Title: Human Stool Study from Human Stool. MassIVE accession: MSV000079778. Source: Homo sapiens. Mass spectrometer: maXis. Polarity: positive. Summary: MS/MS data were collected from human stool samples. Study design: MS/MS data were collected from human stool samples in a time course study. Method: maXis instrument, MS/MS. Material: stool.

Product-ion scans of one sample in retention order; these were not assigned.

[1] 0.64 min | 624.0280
strong (>30%): 622.029
medium (5-30%): 393.970 477.993 540.005 558.014
weak (<5%): 413.981 415.974 455.987 475.989 624.033

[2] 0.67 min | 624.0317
strong (>30%): 622.029
medium (5-30%): 455.986 477.989 540.004 558.018
weak (<5%): 287.949 393.969 415.977 475.991 624.030

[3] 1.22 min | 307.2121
strong (>30%): 121.013 137.008 153.004 155.018 171.014
medium (5-30%): 118.998 154.008 156.018 172.013 173.022

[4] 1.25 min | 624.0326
strong (>30%): 622.029
medium (5-30%): 540.007 558.015 624.024
weak (<5%): 331.958 393.970 455.987 475.996 477.994 541.002

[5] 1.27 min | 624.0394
strong (>30%): 622.028
medium (5-30%): 393.974 477.989 540.004 558.018
weak (<5%): 351.959 455.988 475.992 541.007 624.034

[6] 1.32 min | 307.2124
strong (>30%): 121.013 137.008 153.003 155.020 171.014
medium (5-30%): 138.011 154.002 172.016 223.116 239.110

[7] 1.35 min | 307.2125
strong (>30%): 121.014 137.008 153.002 171.015
medium (5-30%): 154.006 155.018 172.014 173.014 223.114 239.113

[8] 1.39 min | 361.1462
strong (>30%): 361.148
medium (5-30%): 92.051 116.070 119.088 139.092 168.055 240.101 315.143 345.183 359.155

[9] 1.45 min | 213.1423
strong (>30%): 111.037 127.031 129.047 145.042 213.142
medium (5-30%): 95.005 113.018 131.027 179.101 195.128

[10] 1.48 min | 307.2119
strong (>30%): 121.013 137.008 153.004 155.018 171.014
medium (5-30%): 122.014 156.999 172.014 223.118 239.114

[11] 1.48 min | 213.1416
strong (>30%): 95.005 111.037 129.047 145.043
medium (5-30%): 113.016 127.030 131.024 179.100 195.132 213.143

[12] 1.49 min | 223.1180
strong (>30%): 95.060 158.051 207.185
medium (5-30%): 100.935 114.953 121.011 135.044 137.007 150.973 172.015
